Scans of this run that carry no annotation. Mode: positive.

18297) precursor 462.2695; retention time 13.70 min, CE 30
Masse 59.0606, Int. 486 | Masse 70.8847, Int. 425 | Masse 88.1122, Int. 1000 | Masse 102.1275, Int. 852 | Masse 206.2356, Int. 427

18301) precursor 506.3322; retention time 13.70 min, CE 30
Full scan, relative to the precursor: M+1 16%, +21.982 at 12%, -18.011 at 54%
Masse 59.0605, Int. 284 | Masse 63.0310, Int. 261 | Masse 88.1121, Int. 1000 | Masse 101.2096, Int. 243 | Masse 150.6992, Int. 237 | Masse 192.7142, Int. 261 | Masse 243.4180, Int. 260

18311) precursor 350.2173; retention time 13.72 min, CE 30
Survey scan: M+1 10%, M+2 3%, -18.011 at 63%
Masse 74.3451, Int. 1000 | Masse 76.0336, Int. 840 | Masse 125.7335, Int. 830 | Masse 139.0750, Int. 872 | Masse 140.3132, Int. 866 | Masse 248.3521, Int. 888

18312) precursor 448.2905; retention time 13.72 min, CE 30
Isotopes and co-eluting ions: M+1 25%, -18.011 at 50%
Masse 54.4579, Int. 134 | Masse 59.0601, Int. 176 | Masse 66.4315, Int. 128 | Masse 82.1473, Int. 146 | Masse 87.8457, Int. 117 | Masse 88.1118, Int. 1000 | Masse 288.5467, Int. 145

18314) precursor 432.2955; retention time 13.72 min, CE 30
Masse 58.0644, Int. 191 | Masse 59.0604, Int. 267 | Masse 88.1117, Int. 1000 | Masse 314.0580, Int. 168

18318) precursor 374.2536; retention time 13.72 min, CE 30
Masse 59.0605, Int. 375 | Masse 74.0962, Int. 386 | Masse 88.1120, Int. 1000 | Masse 152.9703, Int. 334 | Masse 169.0860, Int. 376 | Masse 232.0773, Int. 284

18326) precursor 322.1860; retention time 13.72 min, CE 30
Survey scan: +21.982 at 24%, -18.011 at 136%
Masse 53.2257, Int. 856 | Masse 60.8171, Int. 840 | Masse 111.0805, Int. 944 | Masse 240.3892, Int. 1000 | Masse 306.4054, Int. 813

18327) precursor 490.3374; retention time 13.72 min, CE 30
Masse 59.0602, Int. 439 | Masse 88.1120, Int. 1000 | Masse 97.0651, Int. 304 | Masse 99.0438, Int. 394

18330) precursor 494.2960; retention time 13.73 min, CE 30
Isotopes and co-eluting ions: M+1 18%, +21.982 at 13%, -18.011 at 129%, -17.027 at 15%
Masse 54.5441, Int. 705 | Masse 59.0599, Int. 720 | Masse 95.8423, Int. 699 | Masse 102.1273, Int. 1000 | Masse 143.4586, Int. 725 | Masse 243.6202, Int. 699 | Masse 321.4450, Int. 678

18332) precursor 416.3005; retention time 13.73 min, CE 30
Masse 52.8032, Int. 328 | Masse 62.2263, Int. 291 | Masse 87.2416, Int. 302 | Masse 88.1121, Int. 1000 | Masse 102.1271, Int. 404 | Masse 256.5174, Int. 343 | Masse 310.2283, Int. 306

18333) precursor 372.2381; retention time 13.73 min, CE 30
Masse 88.1118, Int. 1000 | Masse 179.3426, Int. 235 | Masse 200.5675, Int. 215 | Masse 204.7397, Int. 215

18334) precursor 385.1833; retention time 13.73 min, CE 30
Masse 66.8959, Int. 408 | Masse 88.1119, Int. 562 | Masse 97.0646, Int. 642 | Masse 102.0146, Int. 497 | Masse 109.0648, Int. 1000 | Masse 109.1379, Int. 364 | Masse 119.8389, Int. 437 | Masse 160.0287, Int. 436

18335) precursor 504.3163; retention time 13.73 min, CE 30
Masse 59.0604, Int. 378 | Masse 67.9900, Int. 365 | Masse 88.1120, Int. 1000 | Masse 262.7830, Int. 359 | Masse 306.9212, Int. 391

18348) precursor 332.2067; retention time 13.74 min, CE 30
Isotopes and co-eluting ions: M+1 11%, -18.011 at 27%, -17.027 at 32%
Masse 52.9470, Int. 552 | Masse 57.3082, Int. 512 | Masse 63.7278, Int. 457 | Masse 88.1117, Int. 1000 | Masse 93.7252, Int. 468 | Masse 101.8022, Int. 499 | Masse 105.2096, Int. 473 | Masse 118.5215, Int. 604 | Masse 158.0046, Int. 512 | Masse 330.4450, Int. 570

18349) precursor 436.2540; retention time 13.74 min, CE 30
Masse 71.0853, Int. 158 | Masse 149.0232, Int. 1000 | Masse 167.0337, Int. 197 | Masse 278.9062, Int. 85

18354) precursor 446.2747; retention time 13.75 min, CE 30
Masse 74.0967, Int. 315 | Masse 88.1120, Int. 1000 | Masse 212.8048, Int. 303 | Masse 389.7220, Int. 298

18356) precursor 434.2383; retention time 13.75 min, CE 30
Masse 67.1636, Int. 380 | Masse 71.3740, Int. 336 | Masse 81.1548, Int. 340 | Masse 88.1119, Int. 1000 | Masse 91.5284, Int. 372 | Masse 94.4482, Int. 408 | Masse 111.6964, Int. 315 | Masse 147.9934, Int. 357

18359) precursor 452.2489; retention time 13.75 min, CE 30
Masse 71.0419, Int. 964 | Masse 75.0747, Int. 840 | Masse 82.9527, Int. 961 | Masse 89.0598, Int. 1000 | Masse 111.0810, Int. 809 | Masse 301.0212, Int. 914

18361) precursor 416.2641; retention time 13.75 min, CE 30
Masse 55.7098, Int. 460 | Masse 56.7630, Int. 500 | Masse 60.2067, Int. 479 | Masse 67.3519, Int. 543 | Masse 76.1583, Int. 642 | Masse 84.3633, Int. 502 | Masse 88.1120, Int. 1000 | Masse 177.4333, Int. 602 | Masse 229.3556, Int. 503

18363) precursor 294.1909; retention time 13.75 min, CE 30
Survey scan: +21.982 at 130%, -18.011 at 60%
Masse 53.2376, Int. 879 | Masse 56.2119, Int. 765 | Masse 59.2697, Int. 866 | Masse 220.8102, Int. 1000

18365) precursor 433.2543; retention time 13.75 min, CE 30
Masse 59.0604, Int. 1000 | Masse 88.1118, Int. 531 | Masse 96.9541, Int. 369 | Masse 295.3508, Int. 325 | Masse 333.0051, Int. 379

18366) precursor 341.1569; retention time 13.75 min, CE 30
Masse 54.7809, Int. 821 | Masse 56.1869, Int. 983 | Masse 57.3092, Int. 912 | Masse 128.3975, Int. 910 | Masse 166.6927, Int. 851 | Masse 175.1704, Int. 1000 | Masse 194.8164, Int. 969 | Masse 216.6353, Int. 993

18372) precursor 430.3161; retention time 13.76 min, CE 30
Masse 59.0602, Int. 440 | Masse 88.1122, Int. 1000 | Masse 131.1157, Int. 386 | Masse 384.3415, Int. 386

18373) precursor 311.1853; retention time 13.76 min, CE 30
Masse 59.9181, Int. 1000 | Masse 66.8343, Int. 911 | Masse 83.0848, Int. 952 | Masse 88.4430, Int. 961 | Masse 308.7582, Int. 877

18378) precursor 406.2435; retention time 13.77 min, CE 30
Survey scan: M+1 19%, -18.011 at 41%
Masse 50.9413, Int. 519 | Masse 53.8971, Int. 475 | Masse 60.0474, Int. 666 | Masse 88.1124, Int. 1000 | Masse 297.1317, Int. 552

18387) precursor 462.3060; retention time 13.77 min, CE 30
Masse 88.1120, Int. 1000 | Masse 102.1275, Int. 833 | Masse 113.8776, Int. 438 | Masse 315.1464, Int. 446 | Masse 326.7743, Int. 407

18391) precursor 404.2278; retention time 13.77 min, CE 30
Masse 54.8923, Int. 374 | Masse 71.0380, Int. 359 | Masse 88.1123, Int. 1000 | Masse 92.9339, Int. 403 | Masse 101.0782, Int. 383 | Masse 237.1886, Int. 445

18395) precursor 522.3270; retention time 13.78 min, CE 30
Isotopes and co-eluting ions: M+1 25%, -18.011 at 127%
Masse 62.0974, Int. 678 | Masse 71.4007, Int. 649 | Masse 99.0440, Int. 1000 | Masse 158.4767, Int. 802 | Masse 161.3258, Int. 717 | Masse 203.3336, Int. 783 | Masse 251.2086, Int. 934 | Masse 284.3813, Int. 743

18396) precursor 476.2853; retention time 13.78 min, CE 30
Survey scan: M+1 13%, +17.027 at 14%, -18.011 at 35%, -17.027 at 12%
Masse 59.0602, Int. 1000 | Masse 65.7662, Int. 433 | Masse 67.4385, Int. 485 | Masse 85.4213, Int. 465 | Masse 111.6195, Int. 484 | Masse 120.9262, Int. 498 | Masse 174.5552, Int. 527 | Masse 214.3402, Int. 449 | Masse 384.5704, Int. 487 | Masse 417.6646, Int. 426

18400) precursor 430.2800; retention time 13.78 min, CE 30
Masse 88.1121, Int. 1000 | Masse 102.1275, Int. 297 | Masse 222.8488, Int. 326 | Masse 283.0795, Int. 282 | Masse 313.9455, Int. 295

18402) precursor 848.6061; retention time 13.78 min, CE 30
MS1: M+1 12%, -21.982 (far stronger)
Masse 146.9816, Int. 806 | Masse 184.0730, Int. 1000 | Masse 295.3654, Int. 120 | Masse 365.1784, Int. 96 | Masse 643.5624, Int. 171 | Masse 664.5355, Int. 260 | Masse 665.5378, Int. 752 | Masse 714.3155, Int. 139 | Masse 789.5353, Int. 337 | Masse 848.6109, Int. 304

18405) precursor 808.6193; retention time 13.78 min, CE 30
Masse 86.0964, Int. 262 | Masse 146.9816, Int. 1000 | Masse 184.0733, Int. 404 | Masse 322.7762, Int. 31 | Masse 603.5339, Int. 329 | Masse 625.5155, Int. 675 | Masse 626.5191, Int. 112 | Masse 749.5075, Int. 359 | Masse 750.5110, Int. 48

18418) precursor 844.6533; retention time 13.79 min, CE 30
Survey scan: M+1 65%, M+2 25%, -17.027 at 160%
Masse 184.0731, Int. 1000 | Masse 202.0824, Int. 38 | Masse 252.0865, Int. 36 | Masse 786.5953, Int. 68

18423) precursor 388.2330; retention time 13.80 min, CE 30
Masse 88.1120, Int. 1000 | Masse 257.1396, Int. 311 | Masse 260.1197, Int. 266 | Masse 287.1476, Int. 245

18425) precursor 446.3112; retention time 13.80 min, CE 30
Masse 88.1119, Int. 1000 | Masse 111.1152, Int. 391 | Masse 138.1233, Int. 326 | Masse 245.1461, Int. 363 | Masse 285.3449, Int. 394

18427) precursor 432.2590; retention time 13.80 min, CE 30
Masse 73.0311, Int. 258 | Masse 88.1121, Int. 1000 | Masse 113.0609, Int. 253 | Masse 297.9324, Int. 234

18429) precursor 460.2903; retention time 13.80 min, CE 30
Masse 66.0954, Int. 340 | Masse 88.1118, Int. 581 | Masse 102.1276, Int. 458 | Masse 119.0852, Int. 588 | Masse 159.0649, Int. 1000 | Masse 189.1912, Int. 361 | Masse 383.3196, Int. 539

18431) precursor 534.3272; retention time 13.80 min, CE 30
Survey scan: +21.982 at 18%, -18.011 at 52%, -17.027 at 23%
Masse 88.1124, Int. 858 | Masse 237.2556, Int. 829 | Masse 439.7628, Int. 1000

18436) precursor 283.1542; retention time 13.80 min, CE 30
Masse 80.1727, Int. 943 | Masse 103.0969, Int. 1000

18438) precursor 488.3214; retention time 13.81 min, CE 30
Masse 79.9629, Int. 543 | Masse 88.1118, Int. 1000 | Masse 96.0087, Int. 542

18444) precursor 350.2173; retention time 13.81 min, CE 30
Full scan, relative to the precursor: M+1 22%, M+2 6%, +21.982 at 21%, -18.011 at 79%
Masse 50.5196, Int. 929 | Masse 52.0888, Int. 869 | Masse 60.8238, Int. 820 | Masse 61.8068, Int. 1000 | Masse 64.0952, Int. 852 | Masse 99.9191, Int. 855 | Masse 101.1442, Int. 840 | Masse 101.4011, Int. 984 | Masse 108.2034, Int. 833 | Masse 162.1972, Int. 964

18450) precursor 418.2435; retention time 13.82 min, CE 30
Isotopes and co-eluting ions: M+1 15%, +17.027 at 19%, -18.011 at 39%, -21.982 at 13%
Masse 59.0603, Int. 484 | Masse 88.1118, Int. 1000 | Masse 89.8718, Int. 401 | Masse 100.8609, Int. 407 | Masse 104.0344, Int. 424 | Masse 311.8129, Int. 469 | Masse 368.3163, Int. 481

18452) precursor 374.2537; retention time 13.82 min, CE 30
Masse 59.0604, Int. 474 | Masse 83.0856, Int. 406 | Masse 84.2783, Int. 396 | Masse 85.4597, Int. 430 | Masse 88.1120, Int. 1000 | Masse 119.5904, Int. 361 | Masse 180.7553, Int. 488 | Masse 185.7630, Int. 415

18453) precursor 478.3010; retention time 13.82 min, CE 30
Masse 54.9837, Int. 107 | Masse 59.0604, Int. 233 | Masse 88.1118, Int. 1000 | Masse 386.4083, Int. 123

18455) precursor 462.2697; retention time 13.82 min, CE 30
Masse 59.0603, Int. 921 | Masse 65.9287, Int. 379 | Masse 69.0883, Int. 479 | Masse 88.1120, Int. 1000 | Masse 150.0197, Int. 414 | Masse 251.2849, Int. 413

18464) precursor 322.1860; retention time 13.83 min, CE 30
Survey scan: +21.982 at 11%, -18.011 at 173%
Masse 50.9884, Int. 992 | Masse 62.5355, Int. 870 | Masse 91.6694, Int. 893 | Masse 190.5602, Int. 1000

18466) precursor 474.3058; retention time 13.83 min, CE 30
Masse 54.9521, Int. 397 | Masse 56.0357, Int. 412 | Masse 59.0605, Int. 391 | Masse 73.9774, Int. 368 | Masse 88.1119, Int. 1000 | Masse 117.8563, Int. 369

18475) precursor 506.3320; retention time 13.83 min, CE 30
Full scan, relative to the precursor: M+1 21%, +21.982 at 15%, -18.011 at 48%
Masse 54.4914, Int. 307 | Masse 62.9553, Int. 361 | Masse 88.1121, Int. 1000 | Masse 140.2388, Int. 351 | Masse 166.6949, Int. 477 | Masse 187.9973, Int. 329

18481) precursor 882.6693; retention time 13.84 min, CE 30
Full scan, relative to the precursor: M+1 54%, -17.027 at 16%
Masse 184.0730, Int. 1000 | Masse 594.2214, Int. 47 | Masse 824.6166, Int. 95

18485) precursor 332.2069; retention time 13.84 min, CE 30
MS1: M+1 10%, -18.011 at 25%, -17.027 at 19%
Masse 50.4290, Int. 640 | Masse 50.4926, Int. 692 | Masse 69.2420, Int. 734 | Masse 88.1124, Int. 1000 | Masse 93.7359, Int. 927 | Masse 151.6565, Int. 773 | Masse 198.6813, Int. 709 | Masse 282.6639, Int. 697

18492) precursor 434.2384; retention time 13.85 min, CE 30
Masse 54.0622, Int. 277 | Masse 55.0348, Int. 274 | Masse 74.0965, Int. 409 | Masse 88.1120, Int. 1000 | Masse 97.0647, Int. 298 | Masse 119.9081, Int. 333 | Masse 158.9998, Int. 295 | Masse 169.0851, Int. 319 | Masse 377.7323, Int. 306 | Masse 396.1366, Int. 311

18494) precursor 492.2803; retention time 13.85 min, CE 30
Masse 53.9865, Int. 422 | Masse 59.0604, Int. 710 | Masse 102.1275, Int. 1000 | Masse 294.5658, Int. 496

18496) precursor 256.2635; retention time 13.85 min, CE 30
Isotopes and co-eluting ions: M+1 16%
Masse 59.3777, Int. 141 | Masse 62.4544, Int. 143 | Masse 99.1149, Int. 203 | Masse 198.0298, Int. 164 | Masse 256.2638, Int. 1000

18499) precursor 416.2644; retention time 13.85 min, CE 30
Masse 57.5207, Int. 575 | Masse 62.2267, Int. 542 | Masse 88.1119, Int. 1000 | Masse 98.1852, Int. 479 | Masse 114.0149, Int. 478 | Masse 197.6824, Int. 546 | Masse 250.5129, Int. 492

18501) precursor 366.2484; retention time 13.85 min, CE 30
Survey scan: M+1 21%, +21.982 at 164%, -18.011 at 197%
Masse 71.1879, Int. 954 | Masse 286.8055, Int. 1000

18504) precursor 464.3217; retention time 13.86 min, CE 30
Masse 74.0961, Int. 1000 | Masse 112.9828, Int. 558 | Masse 198.9070, Int. 594 | Masse 347.0588, Int. 556 | Masse 399.0859, Int. 588

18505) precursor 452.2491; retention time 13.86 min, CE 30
Masse 59.0827, Int. 763 | Masse 80.0806, Int. 667 | Masse 88.1115, Int. 715 | Masse 89.0594, Int. 1000 | Masse 97.0635, Int. 620 | Masse 140.9257, Int. 741 | Masse 239.1488, Int. 671 | Masse 273.3348, Int. 608 | Masse 391.9856, Int. 677

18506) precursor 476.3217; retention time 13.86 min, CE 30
Masse 59.0605, Int. 1000 | Masse 88.1119, Int. 790 | Masse 161.9303, Int. 416 | Masse 164.8622, Int. 471 | Masse 217.2108, Int. 419

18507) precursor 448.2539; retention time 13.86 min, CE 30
Masse 88.1118, Int. 1000 | Masse 171.1596, Int. 183 | Masse 306.7860, Int. 199

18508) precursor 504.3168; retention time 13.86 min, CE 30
Masse 58.3631, Int. 429 | Masse 59.0603, Int. 600 | Masse 72.6148, Int. 475 | Masse 88.1120, Int. 1000 | Masse 105.4733, Int. 419 | Masse 105.6204, Int. 380 | Masse 109.6181, Int. 462 | Masse 202.9132, Int. 467

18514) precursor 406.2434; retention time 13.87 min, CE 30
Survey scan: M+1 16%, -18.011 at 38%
Masse 51.0094, Int. 1000 | Masse 61.9052, Int. 931 | Masse 163.0714, Int. 790 | Masse 292.2854, Int. 872

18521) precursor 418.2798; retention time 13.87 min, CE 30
Masse 59.0605, Int. 726 | Masse 88.1120, Int. 1000 | Masse 100.8583, Int. 646 | Masse 102.1274, Int. 853 | Masse 167.1746, Int. 878 | Masse 224.2594, Int. 710 | Masse 248.2876, Int. 747 | Masse 328.9233, Int. 705

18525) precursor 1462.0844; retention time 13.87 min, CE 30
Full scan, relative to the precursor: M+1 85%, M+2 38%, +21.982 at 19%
Masse 265.2524, Int. 105 | Masse 339.2931, Int. 58 | Masse 526.2167, Int. 39 | Masse 536.4818, Int. 36 | Masse 568.3752, Int. 40 | Masse 577.5186, Int. 969 | Masse 578.5226, Int. 590 | Masse 603.5340, Int. 1000 | Masse 604.5373, Int. 620 | Masse 1049.0427, Int. 38

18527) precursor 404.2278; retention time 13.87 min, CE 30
Masse 59.0606, Int. 476 | Masse 88.1119, Int. 1000 | Masse 240.8904, Int. 385 | Masse 254.9166, Int. 380 | Masse 340.2215, Int. 392

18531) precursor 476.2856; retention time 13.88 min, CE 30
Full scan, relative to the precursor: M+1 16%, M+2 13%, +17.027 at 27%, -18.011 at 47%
Masse 51.8104, Int. 612 | Masse 52.5646, Int. 617 | Masse 59.9319, Int. 583 | Masse 65.7162, Int. 667 | Masse 88.1119, Int. 1000

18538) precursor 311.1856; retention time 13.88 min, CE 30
Masse 58.8669, Int. 860 | Masse 70.3622, Int. 869 | Masse 237.9640, Int. 1000 | Masse 298.8484, Int. 973

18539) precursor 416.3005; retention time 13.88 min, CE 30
Masse 66.8180, Int. 256 | Masse 88.1120, Int. 1000 | Masse 205.9151, Int. 284 | Masse 385.0610, Int. 265

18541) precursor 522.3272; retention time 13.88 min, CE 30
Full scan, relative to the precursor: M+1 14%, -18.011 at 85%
Masse 86.9219, Int. 763 | Masse 88.1119, Int. 1000 | Masse 100.8764, Int. 793 | Masse 141.0869, Int. 831 | Masse 351.9107, Int. 783

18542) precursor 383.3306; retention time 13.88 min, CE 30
Masse 66.6405, Int. 184 | Masse 67.7133, Int. 217 | Masse 87.0381, Int. 192 | Masse 118.3644, Int. 222 | Masse 123.0807, Int. 312 | Masse 168.2368, Int. 217 | Masse 221.3070, Int. 271 | Masse 383.3302, Int. 1000

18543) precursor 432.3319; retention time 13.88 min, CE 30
Masse 59.0605, Int. 528 | Masse 88.1120, Int. 1000 | Masse 159.0650, Int. 347 | Masse 264.8635, Int. 329

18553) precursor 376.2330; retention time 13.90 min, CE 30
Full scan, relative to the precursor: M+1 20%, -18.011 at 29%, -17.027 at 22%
Masse 59.0602, Int. 723 | Masse 63.9898, Int. 717 | Masse 88.1119, Int. 1000 | Masse 99.0443, Int. 875 | Masse 113.0597, Int. 1000 | Masse 201.1690, Int. 604

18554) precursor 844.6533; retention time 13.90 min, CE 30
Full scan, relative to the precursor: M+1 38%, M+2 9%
Masse 182.9347, Int. 40 | Masse 184.0730, Int. 1000 | Masse 701.3036, Int. 36 | Masse 786.5952, Int. 57

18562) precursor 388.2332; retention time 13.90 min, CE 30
Masse 86.7984, Int. 198 | Masse 87.6030, Int. 177 | Masse 88.1119, Int. 1000 | Masse 108.9381, Int. 175 | Masse 121.5709, Int. 197 | Masse 141.5388, Int. 169 | Masse 189.7636, Int. 201 | Masse 208.6768, Int. 177 | Masse 268.9982, Int. 164

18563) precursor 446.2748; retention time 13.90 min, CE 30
Masse 88.1118, Int. 1000 | Masse 90.9340, Int. 252 | Masse 258.2712, Int. 222 | Masse 316.1164, Int. 254 | Masse 388.6717, Int. 217

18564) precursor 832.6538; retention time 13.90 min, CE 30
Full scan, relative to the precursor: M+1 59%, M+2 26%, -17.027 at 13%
Masse 184.0733, Int. 1000 | Masse 361.8165, Int. 36 | Masse 374.0272, Int. 37 | Masse 432.9813, Int. 31 | Masse 604.5411, Int. 56 | Masse 746.1456, Int. 31 | Masse 774.6052, Int. 82

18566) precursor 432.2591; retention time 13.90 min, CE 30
Masse 62.4953, Int. 266 | Masse 82.2917, Int. 262 | Masse 88.1119, Int. 1000 | Masse 119.7552, Int. 331 | Masse 175.4068, Int. 286 | Masse 226.8037, Int. 284 | Masse 383.4555, Int. 291

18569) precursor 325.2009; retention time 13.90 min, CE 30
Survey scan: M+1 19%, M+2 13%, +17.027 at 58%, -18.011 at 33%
Masse 55.8705, Int. 813 | Masse 121.1010, Int. 940 | Masse 123.0806, Int. 1000 | Masse 299.0043, Int. 727

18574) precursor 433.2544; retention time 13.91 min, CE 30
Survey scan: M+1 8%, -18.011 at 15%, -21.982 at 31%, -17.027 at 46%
Masse 52.6916, Int. 575 | Masse 53.5778, Int. 467 | Masse 59.0603, Int. 1000 | Masse 64.2687, Int. 472 | Masse 68.6415, Int. 440 | Masse 69.5561, Int. 492 | Masse 73.4563, Int. 439 | Masse 78.8563, Int. 451 | Masse 88.1122, Int. 575 | Masse 304.1276, Int. 440

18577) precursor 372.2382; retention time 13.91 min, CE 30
Masse 88.1123, Int. 1000 | Masse 91.3275, Int. 406 | Masse 116.4679, Int. 413 | Masse 193.0545, Int. 414 | Masse 206.7170, Int. 423 | Masse 337.9052, Int. 385

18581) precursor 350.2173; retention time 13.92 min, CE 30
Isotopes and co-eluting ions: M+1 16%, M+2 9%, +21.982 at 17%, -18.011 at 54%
Masse 55.9381, Int. 804 | Masse 64.8290, Int. 910 | Masse 88.4600, Int. 864 | Masse 103.9704, Int. 934 | Masse 120.5414, Int. 915 | Masse 201.3536, Int. 889 | Masse 236.5354, Int. 907 | Masse 332.4282, Int. 1000

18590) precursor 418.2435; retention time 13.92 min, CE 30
Masse 56.8893, Int. 363 | Masse 59.0604, Int. 369 | Masse 60.0229, Int. 344 | Masse 73.0468, Int. 351 | Masse 88.1122, Int. 1000 | Masse 102.1281, Int. 513 | Masse 274.9894, Int. 357

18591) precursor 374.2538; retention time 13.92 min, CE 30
Masse 51.1352, Int. 311 | Masse 59.0604, Int. 520 | Masse 74.0963, Int. 467 | Masse 88.1119, Int. 1000

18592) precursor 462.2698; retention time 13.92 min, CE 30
Masse 59.0605, Int. 617 | Masse 88.1121, Int. 1000 | Masse 102.1276, Int. 708 | Masse 111.9690, Int. 386 | Masse 178.8291, Int. 464 | Masse 224.0664, Int. 404

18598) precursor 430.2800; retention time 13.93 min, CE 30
Masse 59.0600, Int. 382 | Masse 88.1122, Int. 1000 | Masse 94.9420, Int. 320 | Masse 115.1529, Int. 363

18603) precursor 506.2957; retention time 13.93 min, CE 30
Masse 88.1120, Int. 1000 | Masse 99.0440, Int. 654 | Masse 102.0543, Int. 412 | Masse 191.9424, Int. 518

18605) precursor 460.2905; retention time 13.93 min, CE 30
Masse 55.0395, Int. 454 | Masse 59.0605, Int. 868 | Masse 73.9767, Int. 409 | Masse 88.1121, Int. 926 | Masse 119.0851, Int. 842 | Masse 159.0652, Int. 1000 | Masse 304.3755, Int. 402 | Masse 383.3162, Int. 845 | Masse 392.3120, Int. 441

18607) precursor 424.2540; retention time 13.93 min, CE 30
Masse 64.9342, Int. 857 | Masse 76.0313, Int. 832 | Masse 89.0595, Int. 963 | Masse 90.1097, Int. 758 | Masse 155.9329, Int. 777 | Masse 239.1480, Int. 1000 | Masse 274.8961, Int. 776 | Masse 317.3531, Int. 866

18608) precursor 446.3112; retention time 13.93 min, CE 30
Masse 59.0602, Int. 597 | Masse 77.9427, Int. 384 | Masse 88.1121, Int. 1000 | Masse 277.6955, Int. 376

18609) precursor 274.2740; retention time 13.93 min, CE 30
Masse 113.0594, Int. 185 | Masse 193.1220, Int. 217 | Masse 211.1339, Int. 177 | Masse 239.1280, Int. 213 | Masse 274.2737, Int. 1000

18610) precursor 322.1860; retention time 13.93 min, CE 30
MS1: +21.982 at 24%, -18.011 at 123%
Masse 63.4392, Int. 770 | Masse 105.3577, Int. 868 | Masse 109.6766, Int. 853 | Masse 113.9052, Int. 805 | Masse 113.9163, Int. 936 | Masse 161.8001, Int. 1000 | Masse 167.3073, Int. 975

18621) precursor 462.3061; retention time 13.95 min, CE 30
Masse 59.0605, Int. 427 | Masse 88.1120, Int. 1000 | Masse 102.1276, Int. 566 | Masse 123.0810, Int. 397

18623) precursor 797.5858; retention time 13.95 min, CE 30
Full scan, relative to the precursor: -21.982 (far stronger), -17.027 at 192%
Masse 86.0964, Int. 240 | Masse 146.9817, Int. 1000 | Masse 184.0727, Int. 335 | Masse 591.5361, Int. 80 | Masse 592.5391, Int. 229 | Masse 613.5220, Int. 141 | Masse 614.5202, Int. 482 | Masse 737.5027, Int. 99 | Masse 738.5083, Int. 287 | Masse 797.5827, Int. 375

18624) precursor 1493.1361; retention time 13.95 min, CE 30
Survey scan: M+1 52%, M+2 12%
Masse 184.0731, Int. 1000 | Masse 185.0769, Int. 41 | Masse 577.5221, Int. 85 | Masse 619.3171, Int. 38 | Masse 653.1660, Int. 35 | Masse 774.5975, Int. 69 | Masse 775.6006, Int. 48 | Masse 1141.7407, Int. 41 | Masse 1353.8623, Int. 42

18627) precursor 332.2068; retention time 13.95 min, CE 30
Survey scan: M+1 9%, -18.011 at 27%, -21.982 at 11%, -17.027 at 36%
Masse 54.1973, Int. 1000 | Masse 71.6383, Int. 811 | Masse 77.4514, Int. 847 | Masse 115.2371, Int. 773 | Masse 157.7746, Int. 920 | Masse 169.0863, Int. 904 | Masse 223.5159, Int. 846

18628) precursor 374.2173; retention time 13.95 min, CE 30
Masse 87.4027, Int. 325 | Masse 88.1119, Int. 1000 | Masse 205.9823, Int. 364

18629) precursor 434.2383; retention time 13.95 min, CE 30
Masse 59.0604, Int. 618 | Masse 88.1115, Int. 1000 | Masse 99.0435, Int. 445 | Masse 167.1537, Int. 450 | Masse 349.8406, Int. 434 | Masse 391.1444, Int. 586

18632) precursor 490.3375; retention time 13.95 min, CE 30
Masse 59.0603, Int. 612 | Masse 88.1120, Int. 1000 | Masse 96.8363, Int. 294 | Masse 99.0439, Int. 390 | Masse 105.5271, Int. 344

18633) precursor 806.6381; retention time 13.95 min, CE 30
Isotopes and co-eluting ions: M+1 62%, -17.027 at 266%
Masse 90.1929, Int. 174 | Masse 115.3429, Int. 169 | Masse 184.0727, Int. 1000 | Masse 309.7399, Int. 187 | Masse 628.2350, Int. 160

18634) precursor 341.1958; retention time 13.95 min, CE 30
Masse 77.5825, Int. 712 | Masse 240.5792, Int. 1000 | Masse 298.2362, Int. 704

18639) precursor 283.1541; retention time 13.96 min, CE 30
Masse 58.3632, Int. 710 | Masse 78.4809, Int. 713 | Masse 85.7877, Int. 804 | Masse 113.3427, Int. 815 | Masse 128.5161, Int. 1000 | Masse 180.7214, Int. 827

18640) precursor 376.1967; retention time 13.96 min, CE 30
Masse 55.7964, Int. 420 | Masse 62.7083, Int. 480 | Masse 70.7781, Int. 458 | Masse 88.1119, Int. 1000 | Masse 95.3955, Int. 397 | Masse 99.0433, Int. 457 | Masse 101.3244, Int. 394 | Masse 124.4722, Int. 449

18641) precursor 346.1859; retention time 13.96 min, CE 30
Masse 54.8759, Int. 522 | Masse 64.5086, Int. 591 | Masse 75.5012, Int. 703 | Masse 79.4793, Int. 530 | Masse 81.0695, Int. 538 | Masse 88.1121, Int. 1000 | Masse 88.8126, Int. 591 | Masse 94.7810, Int. 538 | Masse 104.6948, Int. 624 | Masse 116.6582, Int. 523

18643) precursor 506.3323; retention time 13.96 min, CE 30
Masse 59.0602, Int. 370 | Masse 63.4352, Int. 345 | Masse 88.1120, Int. 1000 | Masse 122.7836, Int. 286 | Masse 180.2070, Int. 286

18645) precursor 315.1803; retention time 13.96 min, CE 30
Masse 59.6885, Int. 888 | Masse 63.5054, Int. 905 | Masse 82.7970, Int. 930 | Masse 85.2131, Int. 805 | Masse 164.7666, Int. 827 | Masse 169.1499, Int. 976 | Masse 215.1073, Int. 1000

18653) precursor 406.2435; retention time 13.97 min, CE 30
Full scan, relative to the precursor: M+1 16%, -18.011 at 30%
Masse 74.0531, Int. 779 | Masse 88.1117, Int. 1000 | Masse 224.2231, Int. 791 | Masse 322.0472, Int. 804

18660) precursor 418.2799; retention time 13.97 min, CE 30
Masse 53.8847, Int. 527 | Masse 81.2068, Int. 521 | Masse 88.1119, Int. 1000 | Masse 177.5705, Int. 486 | Masse 219.4963, Int. 506 | Masse 258.9891, Int. 526

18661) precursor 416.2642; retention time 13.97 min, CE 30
Masse 59.0600, Int. 590 | Masse 88.1120, Int. 1000 | Masse 88.8739, Int. 361 | Masse 101.0969, Int. 357 | Masse 113.8569, Int. 341 | Masse 165.8226, Int. 387 | Masse 243.0320, Int. 352 | Masse 255.2740, Int. 400 | Masse 262.8674, Int. 455

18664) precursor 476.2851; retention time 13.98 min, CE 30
Masse 55.9632, Int. 567 | Masse 59.0603, Int. 1000 | Masse 68.8977, Int. 417 | Masse 88.1119, Int. 924 | Masse 309.2930, Int. 556

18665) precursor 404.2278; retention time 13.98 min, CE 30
Masse 88.1120, Int. 1000 | Masse 97.0975, Int. 314 | Masse 176.9082, Int. 322 | Masse 385.3433, Int. 309

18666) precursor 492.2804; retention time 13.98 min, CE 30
Masse 59.0601, Int. 467 | Masse 75.9437, Int. 275 | Masse 81.0602, Int. 271 | Masse 88.1120, Int. 391 | Masse 99.0444, Int. 338 | Masse 102.1278, Int. 1000 | Masse 123.0807, Int. 322 | Masse 309.8354, Int. 280 | Masse 462.2226, Int. 276

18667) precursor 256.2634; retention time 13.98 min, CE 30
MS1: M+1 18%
Masse 68.0079, Int. 167 | Masse 189.0955, Int. 158 | Masse 212.7667, Int. 126 | Masse 230.7628, Int. 137 | Masse 256.2639, Int. 1000

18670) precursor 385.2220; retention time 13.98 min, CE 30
Masse 59.0600, Int. 614 | Masse 62.9404, Int. 595 | Masse 88.1120, Int. 787 | Masse 97.0643, Int. 939 | Masse 109.0648, Int. 1000 | Masse 361.0569, Int. 737

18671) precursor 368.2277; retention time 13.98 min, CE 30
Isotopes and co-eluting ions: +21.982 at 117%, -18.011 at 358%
Masse 71.7600, Int. 858 | Masse 88.7964, Int. 810 | Masse 95.3742, Int. 804 | Masse 224.5715, Int. 863 | Masse 239.5189, Int. 830 | Masse 281.1078, Int. 1000 | Masse 310.8008, Int. 879

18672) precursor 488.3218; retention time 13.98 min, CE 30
Masse 59.0603, Int. 789 | Masse 61.9866, Int. 565 | Masse 88.1119, Int. 1000 | Masse 102.1281, Int. 703

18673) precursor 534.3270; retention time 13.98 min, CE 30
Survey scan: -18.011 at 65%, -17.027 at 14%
Masse 65.0072, Int. 643 | Masse 88.1119, Int. 1000 | Masse 315.2946, Int. 696 | Masse 509.0199, Int. 866

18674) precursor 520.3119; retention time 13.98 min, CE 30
Masse 59.0603, Int. 616 | Masse 88.1121, Int. 1000 | Masse 97.0646, Int. 690 | Masse 123.0819, Int. 739 | Masse 156.9780, Int. 695

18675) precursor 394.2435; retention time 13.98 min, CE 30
Masse 77.9271, Int. 766 | Masse 88.1122, Int. 1000 | Masse 152.1997, Int. 877 | Masse 385.3705, Int. 935

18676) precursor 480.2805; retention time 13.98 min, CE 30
Masse 88.1119, Int. 1000 | Masse 98.0961, Int. 588 | Masse 113.0594, Int. 677 | Masse 126.8348, Int. 411

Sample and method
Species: Caenorhabditis elegans
Mass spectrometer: Thermo Orbitrap ID-X Tribrid
Run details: medium: NGM plates with OP50, 51 mM NaCl; material: whole worms (day 1 adults); method: positive mode lipidomics, C18; time: day 1 adult; genotype: osm-8(dr170) mutant; sample source: C.Elegans tissue
Dataset: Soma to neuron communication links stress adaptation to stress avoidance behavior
